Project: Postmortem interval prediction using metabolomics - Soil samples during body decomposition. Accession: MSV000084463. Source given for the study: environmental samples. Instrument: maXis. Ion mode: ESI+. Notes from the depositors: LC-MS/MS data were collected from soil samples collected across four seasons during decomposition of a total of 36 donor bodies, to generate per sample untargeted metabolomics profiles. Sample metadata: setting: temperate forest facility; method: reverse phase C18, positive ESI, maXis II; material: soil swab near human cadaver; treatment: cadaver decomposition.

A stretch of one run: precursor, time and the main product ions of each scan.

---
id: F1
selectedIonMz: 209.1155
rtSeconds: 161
mass: [99.040, 105.034, 109.101, 127.075, 145.103, 149.056, 163.146, 187.074, 192.092, 209.113]
relInt: [2, 6, 2, 3, 4, 13, 2, 2, 2, 100]

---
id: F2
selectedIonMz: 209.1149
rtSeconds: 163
mass: [105.032, 127.075, 149.020, 149.044, 149.063, 163.108, 169.077, 185.044, 191.144, 209.114]
relInt: [9, 7, 5, 10, 16, 4, 4, 6, 6, 100]

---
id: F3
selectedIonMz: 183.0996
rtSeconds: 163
mass: [97.965, 123.115, 127.088, 141.968, 150.001, 155.070, 159.967, 165.089, 165.134, 183.098]
relInt: [10, 10, 11, 10, 15, 15, 27, 24, 13, 100]

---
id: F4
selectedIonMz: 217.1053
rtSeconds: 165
mass: [105.033, 111.042, 169.062, 173.086, 179.047, 201.136, 209.066, 212.906, 215.029, 217.104]
relInt: [100, 24, 11, 17, 11, 10, 10, 11, 17, 71]

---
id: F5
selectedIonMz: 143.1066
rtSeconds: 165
mass: [84.949, 97.081, 107.089, 108.087, 125.074, 125.095, 126.105, 143.110]
relInt: [13, 28, 41, 25, 19, 21, 29, 100]

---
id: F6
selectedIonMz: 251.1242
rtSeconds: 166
mass: [124.119, 184.062, 189.025, 193.087, 197.001, 215.016, 217.191, 218.995, 234.134, 249.071]
relInt: [67, 100, 77, 69, 51, 51, 46, 65, 87, 60]

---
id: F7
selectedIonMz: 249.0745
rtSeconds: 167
mass: [95.054, 98.091, 159.089, 173.129, 184.954, 191.116, 193.090, 231.140, 236.997, 249.075]
relInt: [19, 15, 19, 15, 15, 15, 16, 15, 14, 100]

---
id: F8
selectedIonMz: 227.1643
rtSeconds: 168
mass: [97.053, 99.044, 105.038, 125.096, 152.098, 165.058, 166.061, 191.141, 209.155, 211.098]
relInt: [25, 30, 45, 28, 24, 100, 27, 59, 93, 66]

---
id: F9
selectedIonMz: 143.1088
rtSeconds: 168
mass: [85.052, 97.967, 98.946, 125.061, 125.099, 143.110]
relInt: [26, 32, 29, 53, 29, 100]

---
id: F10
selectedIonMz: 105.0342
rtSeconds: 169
mass: [95.053, 105.033]
relInt: [10, 100]

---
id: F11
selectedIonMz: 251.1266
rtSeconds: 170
mass: [97.067, 105.033, 163.102, 182.051, 196.995, 207.128, 215.024, 235.137, 244.086, 251.128]
relInt: [4, 7, 5, 4, 5, 6, 6, 4, 6, 100]

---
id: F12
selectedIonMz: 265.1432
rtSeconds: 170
mass: [123.046, 189.099, 197.008, 207.088, 231.102, 231.134, 239.142, 246.183, 249.076, 249.114]
relInt: [12, 11, 9, 8, 12, 9, 8, 10, 12, 100]

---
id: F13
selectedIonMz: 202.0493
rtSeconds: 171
mass: [116.963, 123.048, 136.033, 139.075, 145.122, 165.083, 167.080, 183.140, 197.012, 202.050]
relInt: [9, 9, 14, 10, 10, 10, 10, 25, 13, 100]

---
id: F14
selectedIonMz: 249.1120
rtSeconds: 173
mass: [157.071, 189.092, 203.022, 215.021, 216.084, 220.046, 226.013, 227.011, 229.071, 233.104]
relInt: [76, 93, 87, 99, 100, 76, 80, 78, 78, 84]

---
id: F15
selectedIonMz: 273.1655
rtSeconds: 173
mass: [95.087, 99.045, 125.066, 137.084, 149.057, 210.983, 227.069, 245.120, 255.083, 273.164]
relInt: [8, 7, 6, 7, 9, 8, 6, 7, 7, 100]

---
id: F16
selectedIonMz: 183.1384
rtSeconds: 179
mass: [95.090, 105.033, 122.037, 125.073, 141.128, 141.920, 159.978, 165.127, 167.113, 183.137]
relInt: [42, 18, 17, 18, 24, 18, 32, 37, 26, 100]

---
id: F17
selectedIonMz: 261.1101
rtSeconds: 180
mass: [171.106, 173.136, 181.030, 225.115, 225.160, 227.120, 227.158, 245.109, 245.134, 261.113]
relInt: [9, 4, 5, 6, 4, 7, 8, 5, 8, 100]

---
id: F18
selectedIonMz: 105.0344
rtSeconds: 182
mass: [105.015, 105.035, 105.071]
relInt: [16, 100, 32]

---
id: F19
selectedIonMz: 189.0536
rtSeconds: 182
mass: [77.986, 108.937, 128.120, 155.109, 171.104, 189.055]
relInt: [15, 20, 24, 20, 30, 100]

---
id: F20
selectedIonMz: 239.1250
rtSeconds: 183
mass: [105.002, 105.032, 112.060, 117.089, 145.093, 147.894, 163.074, 166.119, 181.088, 221.121]
relInt: [27, 56, 20, 37, 19, 23, 100, 19, 21, 65]

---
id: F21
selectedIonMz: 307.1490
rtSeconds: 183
mass: [95.081, 106.038, 167.066, 197.050, 249.113, 260.051, 285.093, 288.191, 305.139, 307.153]
relInt: [9, 9, 9, 10, 12, 9, 9, 10, 21, 100]

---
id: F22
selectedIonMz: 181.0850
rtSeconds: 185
mass: [105.069, 113.953, 123.038, 159.972, 162.053, 163.093, 165.086, 177.984, 181.083]
relInt: [9, 8, 18, 18, 6, 7, 9, 5, 100]

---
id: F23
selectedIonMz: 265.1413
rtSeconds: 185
mass: [99.079, 111.071, 163.151, 185.129, 205.086, 206.087, 249.126, 261.045, 263.130, 265.142]
relInt: [1, 1, 1, 1, 2, 1, 1, 1, 1, 100]

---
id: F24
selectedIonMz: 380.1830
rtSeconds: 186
mass: [189.111, 190.116, 192.122, 196.118, 211.085, 215.059, 224.083, 248.138, 249.142, 380.186]
relInt: [22, 31, 10, 8, 21, 8, 8, 100, 13, 19]

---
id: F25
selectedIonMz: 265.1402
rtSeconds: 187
mass: [97.075, 105.032, 125.121, 175.031, 197.113, 205.093, 205.263, 233.040, 249.141, 265.141]
relInt: [1, 2, 2, 2, 2, 2, 1, 1, 2, 100]

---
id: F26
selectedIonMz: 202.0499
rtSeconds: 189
mass: [101.053, 109.103, 155.106, 174.052, 174.154, 183.007, 185.129, 185.152, 198.826, 202.052]
relInt: [16, 20, 12, 15, 16, 13, 15, 19, 8, 100]

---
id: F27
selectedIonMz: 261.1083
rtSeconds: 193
mass: [95.081, 183.022, 183.141, 184.146, 212.093, 219.035, 225.160, 233.086, 244.165, 261.105]
relInt: [5, 5, 9, 7, 6, 5, 4, 5, 5, 100]

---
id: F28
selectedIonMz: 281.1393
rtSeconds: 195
mass: [105.036, 107.082, 115.063, 143.096, 145.068, 149.067, 160.989, 191.044, 265.247, 281.135]
relInt: [63, 57, 59, 58, 58, 66, 61, 63, 86, 100]

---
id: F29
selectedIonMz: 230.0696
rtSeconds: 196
mass: [105.034, 106.040, 145.017, 149.062, 150.065, 163.028, 197.012, 212.095, 215.018, 230.069]
relInt: [100, 21, 20, 29, 28, 18, 48, 62, 97, 79]

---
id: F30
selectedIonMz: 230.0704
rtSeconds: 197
mass: [105.034, 149.062, 150.064, 160.994, 179.004, 197.010, 207.053, 212.106, 215.025, 230.070]
relInt: [100, 16, 32, 27, 18, 46, 23, 21, 86, 63]

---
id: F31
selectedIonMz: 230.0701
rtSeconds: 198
mass: [105.033, 149.054, 150.047, 150.064, 163.027, 179.001, 197.011, 207.049, 212.101, 215.024]
relInt: [91, 38, 36, 44, 53, 56, 67, 33, 40, 100]

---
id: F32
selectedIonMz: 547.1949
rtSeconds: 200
mass: [233.078, 337.105, 338.109]
relInt: [17, 100, 26]

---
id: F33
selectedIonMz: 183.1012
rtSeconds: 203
mass: [89.034, 95.089, 119.080, 123.081, 124.088, 137.094, 155.079, 164.073, 165.084, 166.077]
relInt: [51, 95, 64, 100, 46, 51, 43, 70, 57, 65]

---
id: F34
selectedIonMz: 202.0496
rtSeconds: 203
mass: [95.085, 99.080, 105.037, 121.048, 137.101, 178.957, 181.018, 182.035, 183.122, 202.047]
relInt: [16, 12, 28, 13, 13, 12, 13, 14, 14, 100]

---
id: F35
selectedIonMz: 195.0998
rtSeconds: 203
mass: [95.077, 97.995, 109.066, 109.099, 135.038, 163.078, 172.970, 181.064, 191.059, 195.098]
relInt: [13, 14, 19, 15, 12, 21, 12, 15, 17, 100]

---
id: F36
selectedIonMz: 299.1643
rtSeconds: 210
mass: [97.093, 107.049, 121.057, 133.058, 147.088, 182.988, 187.078, 265.152, 283.172, 297.128]
relInt: [15, 100, 16, 14, 16, 15, 18, 14, 16, 14]

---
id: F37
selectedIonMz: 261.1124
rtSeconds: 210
mass: [123.082, 131.086, 203.034, 203.179, 221.132, 223.064, 225.131, 242.088, 259.093, 261.116]
relInt: [5, 6, 4, 4, 4, 5, 5, 5, 8, 100]

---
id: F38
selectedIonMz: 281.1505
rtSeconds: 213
mass: [133.055, 168.095, 187.115, 246.223, 247.103, 248.084, 259.054, 265.138, 279.139, 281.150]
relInt: [34, 20, 38, 22, 22, 23, 22, 37, 39, 100]

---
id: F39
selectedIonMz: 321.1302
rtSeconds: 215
mass: [105.024, 123.018, 123.035, 145.085, 180.090, 197.010, 217.089, 255.144, 258.116, 321.131]
relInt: [5, 6, 5, 5, 6, 5, 6, 6, 7, 100]

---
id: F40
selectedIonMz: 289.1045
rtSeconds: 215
mass: [105.037, 107.071, 109.102, 163.101, 168.141, 222.981, 231.063, 237.158, 271.155, 281.052]
relInt: [56, 100, 56, 58, 75, 66, 56, 75, 85, 57]

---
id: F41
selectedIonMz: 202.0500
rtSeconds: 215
mass: [83.052, 91.060, 147.088, 156.937, 184.076, 185.084, 185.122, 187.091]
relInt: [90, 74, 100, 78, 87, 72, 84, 36]

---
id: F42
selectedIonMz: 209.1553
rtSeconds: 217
mass: [95.086, 99.073, 105.031, 123.080, 149.062, 153.092, 173.125, 177.136, 191.099, 209.154]
relInt: [9, 12, 45, 8, 100, 8, 8, 8, 11, 33]

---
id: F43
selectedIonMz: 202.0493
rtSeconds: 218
mass: [134.973, 141.079, 185.115, 202.049]
relInt: [11, 41, 18, 100]

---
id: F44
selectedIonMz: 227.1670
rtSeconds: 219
mass: [105.030, 109.089, 127.109, 149.057, 191.147, 209.056, 209.105, 209.152, 211.107, 211.126]
relInt: [30, 27, 34, 100, 26, 24, 24, 51, 32, 24]

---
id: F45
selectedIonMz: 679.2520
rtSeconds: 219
mass: [337.105, 338.105, 365.134, 366.142]
relInt: [62, 8, 100, 15]

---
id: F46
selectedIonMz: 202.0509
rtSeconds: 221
mass: [99.079, 123.070, 139.109, 155.104, 202.052]
relInt: [5, 10, 9, 9, 100]

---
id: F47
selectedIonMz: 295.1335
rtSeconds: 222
mass: [191.107, 199.074, 211.048, 211.080, 231.112, 237.093, 249.088, 253.081, 254.089, 277.124]
relInt: [24, 32, 21, 81, 17, 59, 22, 41, 30, 100]

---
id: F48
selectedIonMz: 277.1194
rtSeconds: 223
mass: [105.035, 190.061, 216.103, 231.057, 249.098, 253.028, 259.106, 263.086, 264.151, 267.092]
relInt: [45, 48, 50, 50, 100, 52, 55, 53, 64, 50]

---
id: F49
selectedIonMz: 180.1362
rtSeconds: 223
mass: [105.006, 105.030, 106.031, 107.086, 131.091, 149.023, 153.127, 180.133]
relInt: [51, 46, 52, 51, 61, 42, 35, 100]

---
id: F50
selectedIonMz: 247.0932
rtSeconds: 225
mass: [79.055, 86.071, 105.067, 179.099, 207.063, 221.103]
relInt: [96, 61, 63, 100, 78, 93]

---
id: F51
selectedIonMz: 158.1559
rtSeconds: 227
mass: [95.084, 97.101, 105.037, 113.097, 123.086, 123.915, 124.999, 141.087, 141.122, 158.155]
relInt: [6, 7, 5, 8, 5, 10, 7, 6, 3, 100]

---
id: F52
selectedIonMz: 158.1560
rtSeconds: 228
mass: [81.070, 95.087, 97.092, 100.078, 111.109, 113.098, 121.101, 139.101, 139.116, 158.155]
relInt: [14, 26, 9, 8, 13, 51, 13, 13, 23, 100]

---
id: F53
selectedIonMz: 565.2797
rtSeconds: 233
mass: [249.145, 251.162, 337.103, 338.108, 365.138]
relInt: [6, 8, 100, 27, 12]

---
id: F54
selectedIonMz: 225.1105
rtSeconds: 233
mass: [91.057, 105.028, 125.080, 149.132, 164.078, 181.089, 183.142, 197.045, 207.139, 225.110]
relInt: [4, 4, 6, 5, 4, 4, 3, 4, 4, 100]

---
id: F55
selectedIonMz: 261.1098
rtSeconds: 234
mass: [91.057, 97.070, 105.034, 143.108, 157.111, 183.113, 223.167, 225.162, 243.144, 259.203]
relInt: [88, 74, 92, 73, 91, 73, 100, 78, 80, 88]

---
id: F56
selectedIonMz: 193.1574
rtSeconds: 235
mass: [95.082, 105.069, 106.075, 107.091, 108.044, 135.098, 152.069, 175.142, 176.124, 177.135]
relInt: [86, 100, 78, 89, 100, 82, 82, 91, 78, 85]

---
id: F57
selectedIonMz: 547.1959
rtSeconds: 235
mass: [207.029, 233.079, 261.103, 307.093, 337.041, 337.103, 338.020, 338.102]
relInt: [4, 21, 7, 5, 14, 100, 4, 17]

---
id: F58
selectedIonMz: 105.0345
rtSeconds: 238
mass: [105.028, 105.062, 105.072]
relInt: [100, 12, 17]

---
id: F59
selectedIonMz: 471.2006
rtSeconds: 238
mass: [233.075, 261.109, 262.114, 293.111, 337.104, 415.251, 433.173, 434.245]
relInt: [38, 100, 23, 4, 6, 5, 5, 5]

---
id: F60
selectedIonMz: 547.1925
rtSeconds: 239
mass: [233.074, 261.108, 289.142, 307.128, 307.194, 337.048, 337.107, 338.065, 338.102, 339.107]
relInt: [12, 10, 5, 5, 6, 11, 100, 5, 9, 5]

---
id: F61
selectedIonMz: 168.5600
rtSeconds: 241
mass: [84.960, 96.995, 97.985, 104.977, 105.034, 106.033, 111.025, 114.989, 152.076]
relInt: [15, 21, 15, 14, 100, 18, 13, 23, 15]

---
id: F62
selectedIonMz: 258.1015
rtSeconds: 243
mass: [105.029, 160.988, 163.075, 164.079, 178.991, 191.054, 197.013, 215.024, 240.129, 258.100]
relInt: [33, 20, 97, 74, 30, 26, 38, 62, 42, 100]

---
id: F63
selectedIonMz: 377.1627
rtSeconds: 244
mass: [105.038, 123.083, 160.996, 179.011, 197.013, 215.029, 249.099, 258.102, 313.098, 315.102]
relInt: [16, 12, 15, 12, 20, 31, 17, 100, 28, 14]

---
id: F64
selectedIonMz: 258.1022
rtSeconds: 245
mass: [105.033, 160.990, 163.076, 164.082, 178.999, 197.013, 215.022, 237.045, 240.129, 258.100]
relInt: [33, 55, 45, 33, 20, 60, 100, 17, 54, 54]

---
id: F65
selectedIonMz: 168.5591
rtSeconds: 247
mass: [81.072, 95.081, 105.035, 106.026, 107.082, 114.971, 130.997, 149.014, 151.087, 151.101]
relInt: [15, 21, 100, 16, 32, 17, 19, 17, 31, 29]

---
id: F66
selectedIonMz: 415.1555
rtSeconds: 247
mass: [105.037, 178.120, 209.110, 236.077, 252.143, 295.087, 296.106, 297.084, 365.126, 413.239]
relInt: [32, 55, 18, 20, 18, 18, 100, 18, 18, 29]

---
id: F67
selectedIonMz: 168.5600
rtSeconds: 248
mass: [105.035, 109.057, 131.004, 141.054, 157.047, 160.958]
relInt: [100, 5, 13, 18, 17, 10]

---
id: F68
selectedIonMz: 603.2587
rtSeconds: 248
mass: [261.110, 262.111, 365.135, 365.202, 366.140, 367.138]
relInt: [41, 6, 100, 5, 25, 5]

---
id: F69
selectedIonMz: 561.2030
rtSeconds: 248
mass: [160.990, 261.108, 262.110, 295.093, 313.095, 323.045, 323.081, 325.200, 341.092, 353.237]
relInt: [24, 42, 27, 24, 39, 34, 100, 25, 67, 35]

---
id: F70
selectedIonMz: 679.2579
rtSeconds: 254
mass: [337.104, 338.116, 365.135, 366.137, 367.145]
relInt: [46, 10, 100, 16, 5]

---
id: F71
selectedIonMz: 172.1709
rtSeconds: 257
mass: [109.102, 111.083, 113.055, 125.099, 149.932, 150.010, 153.118, 155.046, 155.098, 172.167]
relInt: [7, 6, 4, 8, 5, 5, 4, 6, 18, 100]

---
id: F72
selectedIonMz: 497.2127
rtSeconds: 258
mass: [259.095, 260.099, 261.110, 262.114, 365.119]
relInt: [41, 7, 100, 8, 6]

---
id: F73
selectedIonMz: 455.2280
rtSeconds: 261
mass: [107.051, 155.110, 189.122, 227.180, 233.084, 247.098, 256.046, 260.094, 283.163, 455.224]
relInt: [9, 6, 6, 8, 12, 9, 6, 7, 14, 100]

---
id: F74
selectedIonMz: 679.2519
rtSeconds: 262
mass: [337.105, 338.094, 365.135, 366.134]
relInt: [51, 4, 100, 18]

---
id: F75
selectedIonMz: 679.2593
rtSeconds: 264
mass: [337.107, 338.111, 339.098, 349.201, 351.212, 352.213, 365.137, 366.095, 366.140, 367.147]
relInt: [63, 16, 4, 7, 17, 4, 100, 5, 34, 10]

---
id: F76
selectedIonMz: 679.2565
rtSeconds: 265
mass: [337.104, 338.105, 365.134, 366.138]
relInt: [42, 11, 100, 20]

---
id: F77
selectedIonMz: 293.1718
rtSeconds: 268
mass: [91.050, 123.034, 123.086, 151.115, 165.089, 183.039, 215.122, 235.091, 235.131, 275.190]
relInt: [70, 80, 77, 65, 100, 68, 94, 88, 98, 84]

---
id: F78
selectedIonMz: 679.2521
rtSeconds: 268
mass: [332.094, 337.034, 337.104, 338.107, 351.215, 365.130, 366.132, 367.118]
relInt: [6, 4, 72, 9, 12, 100, 15, 13]

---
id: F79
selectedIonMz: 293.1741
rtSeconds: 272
mass: [91.046, 123.045, 177.089, 183.102, 184.102, 211.078, 235.130, 275.200, 277.218, 291.189]
relInt: [68, 73, 49, 68, 48, 85, 76, 100, 59, 53]

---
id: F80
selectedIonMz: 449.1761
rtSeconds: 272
mass: [229.066, 233.072, 261.106, 305.170, 307.151, 333.097, 447.054, 447.268, 447.319, 449.177]
relInt: [11, 7, 8, 5, 5, 9, 5, 7, 5, 100]

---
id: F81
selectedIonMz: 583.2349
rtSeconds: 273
mass: [183.116, 267.162, 343.134, 463.157, 463.192, 464.186, 523.224, 524.201, 581.367, 583.227]
relInt: [15, 30, 10, 12, 12, 12, 30, 10, 13, 100]

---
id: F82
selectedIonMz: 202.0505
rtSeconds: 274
mass: [87.076, 123.118, 124.081, 130.936, 183.105, 202.049]
relInt: [10, 8, 11, 9, 7, 100]

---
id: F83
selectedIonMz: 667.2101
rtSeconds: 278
mass: [337.106, 338.109, 353.099, 354.103]
relInt: [52, 12, 100, 24]

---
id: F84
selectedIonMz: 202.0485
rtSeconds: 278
mass: [133.835, 167.038, 178.999, 183.132, 187.098, 202.047]
relInt: [5, 4, 15, 10, 10, 100]

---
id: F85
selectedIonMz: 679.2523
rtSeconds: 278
mass: [337.102, 338.106, 353.100, 365.133, 366.143]
relInt: [67, 12, 15, 100, 21]

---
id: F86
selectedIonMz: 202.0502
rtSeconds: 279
mass: [81.065, 105.031, 105.074, 134.012, 165.015, 171.103, 178.992, 186.049, 202.051]
relInt: [12, 8, 11, 13, 10, 10, 19, 8, 100]

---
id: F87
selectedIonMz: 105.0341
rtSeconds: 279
mass: [105.009, 105.031, 105.066, 105.129]
relInt: [13, 100, 36, 6]

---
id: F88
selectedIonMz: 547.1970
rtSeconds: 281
mass: [99.051, 233.076, 335.167, 335.224, 337.106, 338.075, 338.108, 339.113, 491.361, 545.338]
relInt: [5, 12, 5, 7, 100, 6, 22, 7, 4, 10]

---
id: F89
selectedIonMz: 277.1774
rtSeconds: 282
mass: [91.060, 110.070, 153.131, 166.125, 233.134, 257.271, 259.212, 274.144, 275.238, 277.175]
relInt: [6, 5, 5, 5, 8, 5, 5, 5, 6, 100]

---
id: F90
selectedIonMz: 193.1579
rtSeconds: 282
mass: [93.067, 94.053, 107.084, 109.021, 135.115, 136.121, 153.022, 175.147, 176.150, 193.154]
relInt: [37, 8, 9, 7, 91, 30, 7, 100, 24, 59]

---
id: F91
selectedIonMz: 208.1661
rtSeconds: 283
mass: [99.045, 105.036, 162.012, 185.086, 191.123, 191.149, 208.165]
relInt: [26, 24, 13, 17, 31, 60, 100]

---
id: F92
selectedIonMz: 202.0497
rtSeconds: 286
mass: [185.119, 202.051]
relInt: [7, 100]

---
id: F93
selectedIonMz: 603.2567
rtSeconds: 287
mass: [167.114, 261.113, 262.114, 291.125, 337.081, 337.110, 364.997, 365.134, 366.102, 366.138]
relInt: [9, 56, 11, 10, 15, 49, 9, 100, 9, 36]

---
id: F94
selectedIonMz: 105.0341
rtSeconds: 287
mass: [103.055, 105.037]
relInt: [15, 100]

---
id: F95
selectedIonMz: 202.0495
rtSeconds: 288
mass: [85.100, 135.113, 154.083, 183.088, 183.173, 184.134, 185.045, 202.047]
relInt: [7, 8, 12, 15, 12, 10, 6, 100]

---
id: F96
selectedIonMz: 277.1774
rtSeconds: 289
mass: [99.078, 123.083, 135.116, 151.153, 161.064, 195.102, 197.134, 261.164, 267.056, 277.180]
relInt: [6, 6, 8, 5, 5, 5, 6, 5, 6, 100]

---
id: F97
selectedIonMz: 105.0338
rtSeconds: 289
mass: [105.035, 105.070]
relInt: [100, 64]

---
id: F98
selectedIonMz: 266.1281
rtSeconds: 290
mass: [89.025, 109.104, 153.996, 163.077, 173.077, 183.038, 207.055, 229.036, 247.153, 248.161]
relInt: [61, 42, 45, 55, 57, 94, 64, 47, 100, 97]

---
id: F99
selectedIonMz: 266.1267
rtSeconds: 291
mass: [107.074, 163.030, 163.074, 173.102, 212.143, 212.984, 235.075, 236.136, 237.095, 249.135]
relInt: [29, 25, 100, 22, 20, 38, 24, 27, 24, 61]

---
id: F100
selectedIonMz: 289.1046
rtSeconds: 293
mass: [85.028, 181.086, 181.114, 236.214, 245.060, 253.144, 253.169, 253.220, 265.038, 289.107]
relInt: [8, 10, 7, 8, 12, 7, 7, 8, 7, 100]

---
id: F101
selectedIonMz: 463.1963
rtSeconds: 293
mass: [209.130, 225.081, 243.073, 280.253, 341.154, 362.271, 461.158, 461.235, 461.289, 461.331]
relInt: [48, 47, 100, 55, 47, 45, 48, 84, 47, 62]

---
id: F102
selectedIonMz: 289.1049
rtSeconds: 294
mass: [118.090, 121.081, 193.127, 195.115, 237.076, 253.212, 254.223, 269.200, 287.137, 289.101]
relInt: [8, 5, 6, 8, 6, 5, 14, 7, 6, 100]

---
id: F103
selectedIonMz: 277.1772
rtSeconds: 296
mass: [121.092, 191.083, 191.135, 233.203, 235.134, 237.087, 260.166, 261.082, 261.220, 277.180]
relInt: [12, 9, 5, 5, 10, 8, 5, 5, 9, 100]

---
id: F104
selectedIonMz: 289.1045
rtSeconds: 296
mass: [84.958, 149.059, 158.962, 198.160, 213.176, 214.998, 219.044, 231.101, 287.226, 289.103]
relInt: [9, 11, 11, 11, 10, 9, 12, 9, 13, 100]

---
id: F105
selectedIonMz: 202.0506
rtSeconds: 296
mass: [97.995, 142.967, 176.998, 179.004, 183.186, 184.994, 202.051]
relInt: [12, 8, 6, 10, 11, 9, 100]

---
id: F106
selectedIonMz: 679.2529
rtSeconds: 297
mass: [337.101, 338.115, 365.136, 366.102, 366.140, 367.142]
relInt: [52, 5, 100, 4, 25, 7]

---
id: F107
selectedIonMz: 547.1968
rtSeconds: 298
mass: [233.081, 249.133, 261.116, 307.082, 337.105, 338.106, 545.333]
relInt: [22, 4, 4, 5, 100, 29, 7]

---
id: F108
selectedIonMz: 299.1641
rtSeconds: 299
mass: [88.112, 107.019, 107.050, 119.080, 187.116, 207.063, 221.153, 239.161, 261.215, 279.226]
relInt: [12, 18, 100, 16, 18, 11, 17, 11, 14, 12]

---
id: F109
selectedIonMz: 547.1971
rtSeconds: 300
mass: [233.082, 261.111, 265.176, 303.107, 307.091, 308.104, 335.223, 337.105, 338.110, 545.312]
relInt: [21, 7, 5, 8, 27, 6, 7, 100, 13, 11]

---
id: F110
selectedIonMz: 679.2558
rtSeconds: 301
mass: [337.102, 338.104, 365.135, 366.135, 393.227]
relInt: [45, 9, 100, 21, 5]

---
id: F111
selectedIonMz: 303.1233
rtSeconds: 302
mass: [109.062, 123.118, 173.067, 192.121, 212.092, 227.060, 239.008, 285.237, 301.164, 303.124]
relInt: [9, 9, 8, 8, 9, 8, 10, 12, 8, 100]

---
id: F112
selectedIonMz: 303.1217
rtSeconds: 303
mass: [95.050, 152.064, 197.920, 204.062, 211.090, 233.073, 279.107, 281.026, 287.173, 303.120]
relInt: [12, 12, 9, 10, 11, 13, 10, 11, 9, 100]

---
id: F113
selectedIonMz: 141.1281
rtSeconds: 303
mass: [108.964, 123.117, 141.130]
relInt: [18, 47, 100]

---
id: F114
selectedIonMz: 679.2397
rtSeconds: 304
mass: [335.189, 337.102, 337.223, 338.110, 365.038, 365.133, 366.136, 367.147, 381.095]
relInt: [6, 57, 4, 15, 5, 100, 21, 5, 4]

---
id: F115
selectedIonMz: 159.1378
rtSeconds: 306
mass: [75.047, 89.058, 90.051, 90.981, 97.054, 103.073, 113.103, 128.960, 141.088, 142.083]
relInt: [67, 61, 51, 100, 49, 38, 62, 52, 99, 43]

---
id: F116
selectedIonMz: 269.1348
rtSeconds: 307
mass: [125.094, 155.109, 167.151, 189.114, 239.129, 242.199, 251.202, 267.060, 267.156, 269.137]
relInt: [6, 7, 6, 6, 7, 7, 15, 7, 18, 100]

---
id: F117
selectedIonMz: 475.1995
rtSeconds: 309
mass: [163.061, 163.078, 164.080, 257.101, 261.111, 269.138, 275.123, 355.170, 415.165, 473.303]
relInt: [48, 100, 36, 45, 53, 30, 32, 57, 33, 48]

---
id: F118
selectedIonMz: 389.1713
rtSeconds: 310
mass: [138.919, 190.957, 269.117, 341.135, 342.136, 359.155, 366.376, 377.155, 382.152, 387.210]
relInt: [35, 45, 55, 100, 69, 39, 49, 41, 64, 52]
